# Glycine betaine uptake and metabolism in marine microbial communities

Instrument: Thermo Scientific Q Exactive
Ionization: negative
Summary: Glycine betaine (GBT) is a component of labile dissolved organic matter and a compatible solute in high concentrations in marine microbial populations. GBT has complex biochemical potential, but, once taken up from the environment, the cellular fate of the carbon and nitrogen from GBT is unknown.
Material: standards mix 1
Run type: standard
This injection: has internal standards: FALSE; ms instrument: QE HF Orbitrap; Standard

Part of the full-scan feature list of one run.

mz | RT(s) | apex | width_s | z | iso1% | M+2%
226.054 | 4 | 4.3e5 | 4 | 1 | 11 | -
182.027 | 4 | 4.0e5 | 4 | 1 | 9 | -
208.044 | 4 | 7.4e4 | 4 | - | - | -
244.065 | 4 | 4.9e4 | 4 | - | - | -
71.012 | 5 | 6.8e5 | 4 | - | - | -
100.039 | 5 | 6.6e5 | 5 | - | - | -
69.008 | 5 | 6.5e5 | 6 | - | - | -
114.019 | 5 | 6.4e5 | 6 | - | - | -
94.992 | 5 | 6.3e5 | 4 | - | - | -
72.008 | 5 | 6.3e5 | 5 | - | - | -
180.989 | 5 | 5.9e5 | 4 | - | - | -
85.028 | 5 | 4.8e5 | 14 | - | - | -
184.007 | 5 | 4.6e5 | 15 | - | - | -
115.039 | 5 | 4.0e5 | 8 | - | - | -
331.000 | 5 | 2.3e5 | 10 | - | - | -
128.034 | 5 | 2.2e5 | 23 | - | - | -
73.016 | 5 | 2.1e5 | 4 | - | - | -
164.082 | 5 | 1.8e5 | 4 | - | - | -
154.062 | 5 | 1.8e5 | 3 | - | - | -
165.040 | 7 | 6.7e5 | 6 | - | - | -
99.005 | 7 | 5.5e5 | 4 | - | - | -
115.003 | 7 | 5.4e5 | 8 | - | - | -
60.016 | 7 | 4.9e5 | 6 | - | - | -
84.989 | 7 | 4.3e5 | 5 | - | - | -
100.000 | 7 | 4.0e5 | 8 | - | - | -
144.991 | 7 | 3.2e5 | 10 | - | - | -
89.023 | 7 | 2.5e5 | 9 | - | - | -
101.023 | 7 | 2.5e5 | 37 | - | - | -
508.836 | 7 | 2.4e5 | 9 | - | - | -
68.994 | 7 | 2.2e5 | 4 | - | - | -
113.023 | 7 | 1.6e5 | 5 | - | - | -
99.008 | 7 | 1.5e5 | 8 | - | - | -
87.044 | 8 | 5.4e5 | 22 | - | - | -
157.015 | 8 | 4.9e5 | 31 | - | - | -
121.028 | 8 | 4.1e5 | 15 | - | - | -
620.785 | 8 | 3.6e5 | 10 | - | - | -
280.983 | 8 | 2.7e5 | 18 | - | - | -
350.840 | 8 | 2.6e5 | 23 | - | - | -
284.868 | 9 | 4.3e5 | 19 | - | - | -
178.933 | 9 | 3.6e5 | 14 | - | - | -
666.281 | 9 | 3.3e5 | 5 | - | - | -
244.986 | 9 | 3.2e5 | 12 | - | - | -
683.440 | 9 | 3.0e5 | 12 | - | - | -
228.211 | 9 | 3.0e5 | 4 | - | - | -
71.013 | 9 | 3.0e5 | 9 | - | - | -
719.763 | 9 | 2.9e5 | 6 | - | - | -
390.832 | 9 | 2.5e5 | 19 | - | - | -
129.091 | 9 | 2.2e5 | 19 | - | - | -
92.049 | 9 | 1.6e5 | 6 | - | - | -
227.201 | 9 | 1.5e5 | 10 | - | - | -
791.741 | 10 | 4.0e5 | 14 | - | - | -
344.980 | 10 | 3.5e5 | 12 | - | - | -
61.036 | 10 | 2.8e5 | 10 | - | - | -
60.947 | 10 | 2.7e5 | 106 | - | - | -
249.970 | 10 | 2.2e5 | 16 | - | - | -
560.817 | 10 | 2.1e5 | 7 | - | - | -
500.825 | 10 | 1.8e5 | 6 | - | - | -
628.771 | 11 | 4.1e5 | 12 | - | - | -
562.799 | 11 | 2.6e5 | 13 | - | - | -
746.746 | 11 | 1.6e5 | 11 | - | - | -
696.777 | 11 | 1.5e5 | 7 | - | - | -
60.966 | 12 | 5.1e5 | 10 | - | - | -
621.815 | 12 | 2.3e5 | 10 | - | - | -
60.979 | 12 | 2.1e5 | 18 | - | - | -
61.027 | 13 | 3.1e5 | 7 | - | - | -
60.978 | 13 | 1.9e5 | 11 | - | - | -
124.971 | 13 | 1.8e5 | 11 | - | - | -
456.804 | 13 | 1.2e5 | 4 | - | - | -
171.138 | 13 | 3.0e5 | 23 | - | - | -
244.875 | 14 | 5.2e5 | 42 | - | - | -
112.998 | 14 | 3.9e5 | 69 | - | - | -
158.007 | 14 | 2.8e5 | 33 | - | - | -
156.920 | 14 | 2.0e5 | 49 | - | - | -
461.838 | 14 | 1.7e5 | 6 | - | - | -
185.976 | 15 | 4.4e5 | 16 | - | - | -
103.027 | 16 | 2.6e5 | 26 | - | - | -
428.836 | 17 | 2.6e5 | 20 | - | - | -
228.200 | 17 | 2.2e5 | 6 | - | - | -
395.850 | 17 | 1.9e5 | 12 | - | - | -
215.074 | 18 | 1.9e5 | 23 | - | - | -
134.035 | 19 | 6.5e5 | 4 | - | - | -
111.055 | 19 | 6.0e5 | 5 | - | - | -
148.051 | 19 | 5.6e5 | 5 | - | - | -
150.066 | 19 | 5.6e5 | 7 | - | - | -
133.051 | 19 | 5.3e5 | 4 | - | - | -
120.056 | 19 | 5.2e5 | 5 | - | - | -
105.045 | 19 | 4.9e5 | 5 | - | - | -
121.051 | 19 | 4.5e5 | 11 | - | - | -
130.040 | 19 | 4.0e5 | 6 | - | - | -
157.051 | 19 | 3.8e5 | 5 | - | - | -
138.066 | 19 | 3.7e5 | 4 | - | - | -
124.051 | 19 | 3.5e5 | 6 | - | - | -
118.040 | 19 | 3.4e5 | 7 | - | - | -
146.986 | 19 | 1.4e5 | 6 | - | - | -
138.910 | 21 | 5.1e5 | 44 | - | - | -
61.027 | 23 | 3.5e5 | 12 | - | - | -
129.055 | 24 | 1.5e5 | 31 | - | - | -
281.249 | 24 | 1.5e5 | 5 | - | - | -
61.005 | 24 | 2.4e5 | 27 | - | - | -
228.189 | 24 | 2.1e5 | 6 | - | - | -
60.979 | 25 | 2.3e5 | 7 | - | - | -
178.902 | 27 | 6.7e5 | 46 | - | - | -
61.027 | 27 | 3.3e5 | 16 | - | - | -
143.915 | 27 | 1.1e5 | 10 | - | - | -
144.991 | 28 | 1.3e5 | 23 | - | - | -
228.183 | 29 | 1.8e5 | 5 | - | - | -
331.000 | 30 | 1.5e5 | 33 | - | - | -
107.024 | 32 | 1.2e5 | 13 | - | - | -
61.009 | 33 | 1.7e5 | 9 | - | - | -
60.957 | 34 | 3.9e5 | 34 | - | - | -
281.249 | 34 | 1.4e5 | 25 | - | - | -
336.328 | 35 | 1.5e5 | 12 | - | - | -
228.173 | 38 | 1.9e5 | 6 | - | - | -
145.051 | 39 | 4.5e5 | 3 | - | - | -
99.019 | 39 | 1.5e5 | 12 | - | - | -
171.102 | 39 | 9.2e4 | 12 | - | - | -
115.039 | 40 | 1.6e5 | 43 | - | - | -
154.087 | 43 | 1.2e5 | 13 | - | - | -
143.915 | 43 | 1.1e5 | 14 | - | - | -
89.023 | 43 | 9.8e4 | 9 | - | - | -
228.164 | 44 | 2.2e5 | 8 | - | - | -
136.891 | 44 | 1.2e5 | 6 | - | - | -
92.049 | 45 | 1.1e5 | 13 | - | - | -
101.023 | 47 | 1.1e5 | 33 | - | - | -
90.970 | 47 | 9.1e4 | 7 | - | - | -
194.905 | 48 | 5.9e5 | 90 | - | - | -
61.036 | 48 | 2.1e5 | 22 | - | - | -
76.969 | 48 | 9.5e4 | 6 | - | - | -
105.045 | 50 | 4.9e5 | 9 | - | - | -
60.979 | 50 | 2.2e5 | 25 | - | - | -
61.006 | 50 | 2.0e5 | 6 | - | - | -
157.086 | 50 | 1.2e5 | 9 | - | - | -
95.024 | 50 | 1.1e5 | 10 | - | - | -
130.040 | 51 | 5.1e5 | 6 | - | - | -
157.051 | 51 | 4.8e5 | 9 | - | - | -
118.040 | 51 | 4.3e5 | 5 | - | - | -
121.051 | 51 | 4.1e5 | 6 | - | - | -
60.957 | 51 | 3.3e5 | 19 | - | - | -
134.035 | 51 | 3.2e5 | 7 | - | - | -
60.967 | 52 | 4.6e5 | 6 | - | - | -
61.027 | 53 | 3.6e5 | 16 | - | - | -
228.155 | 54 | 2.1e5 | 6 | - | - | -
99.019 | 54 | 1.6e5 | 16 | - | - | -
88.003 | 54 | 1.4e5 | 16 | - | - | -
280.265 | 55 | 1.2e5 | 9 | - | - | -
130.040 | 57 | 3.0e5 | 13 | - | - | -
61.027 | 58 | 3.4e5 | 12 | - | - | -
228.150 | 58 | 1.9e5 | 6 | - | - | -
72.992 | 58 | 1.4e5 | 32 | - | - | -
665.780 | 58 | 1.2e5 | 11 | - | - | -
136.948 | 58 | 9.5e4 | 12 | - | - | -
138.019 | 60 | 2.0e5 | 45 | - | - | -
63.999 | 60 | 1.7e5 | 12 | - | - | -
109.941 | 60 | 1.7e5 | 54 | - | - | -
136.891 | 61 | 1.2e5 | 19 | - | - | -
118.040 | 62 | 2.2e5 | 11 | - | - | -
228.070 | 62 | 1.0e5 | 8 | - | - | -
92.024 | 63 | 2.9e5 | 8 | - | - | -
228.146 | 63 | 2.1e5 | 8 | - | - | -
214.080 | 65 | 1.2e5 | 20 | - | - | -
132.056 | 66 | 6.0e5 | 9 | - | - | -
145.051 | 66 | 4.1e5 | 8 | - | - | -
116.933 | 66 | 3.8e5 | 29 | - | - | -
65.013 | 66 | 2.4e5 | 8 | - | - | -
163.062 | 66 | 2.3e5 | 8 | - | - | -
148.051 | 66 | 2.0e5 | 8 | - | - | -
159.067 | 66 | 1.6e5 | 8 | - | - | -
110.035 | 66 | 1.4e5 | 18 | - | - | -
177.078 | 66 | 1.3e5 | 7 | - | - | -
96.056 | 66 | 1.2e5 | 7 | - | - | -
173.082 | 66 | 1.2e5 | 8 | - | - | -
171.067 | 67 | 2.4e5 | 14 | - | - | -
175.062 | 67 | 1.5e5 | 7 | - | - | -
157.051 | 67 | 1.5e5 | 8 | - | - | -
147.067 | 67 | 1.5e5 | 11 | - | - | -
124.051 | 67 | 1.2e5 | 7 | - | - | -
138.066 | 67 | 1.2e5 | 6 | - | - | -
154.087 | 67 | 1.2e5 | 6 | - | - | -
141.001 | 67 | 7.7e4 | 6 | - | - | -
60.967 | 69 | 6.5e5 | 9 | - | - | -
61.036 | 70 | 2.5e5 | 59 | - | - | -
88.003 | 71 | 1.4e5 | 18 | - | - | -
99.925 | 72 | 4.7e5 | 26 | - | - | -
87.008 | 72 | 1.6e5 | 19 | - | - | -
157.086 | 72 | 1.1e5 | 12 | - | - | -
60.967 | 72 | 6.4e5 | 6 | - | - | -
228.141 | 72 | 1.9e5 | 8 | - | - | -
115.003 | 72 | 1.5e5 | 9 | - | - | -
61.027 | 73 | 3.1e5 | 20 | - | - | -
134.035 | 73 | 2.6e5 | 7 | - | - | -
157.051 | 73 | 2.2e5 | 7 | - | - | -
164.035 | 73 | 1.0e5 | 4 | - | - | -
90.970 | 74 | 1.1e5 | 16 | - | - | -
145.051 | 75 | 4.2e5 | 5 | - | - | -
120.056 | 75 | 3.3e5 | 23 | - | - | -
68.013 | 75 | 2.6e5 | 37 | - | - | -
228.137 | 75 | 2.0e5 | 6 | - | - | -
150.066 | 75 | 1.9e5 | 5 | - | - | -
96.987 | 75 | 1.5e5 | 12 | - | - | -
60.979 | 77 | 2.7e5 | 13 | - | - | -
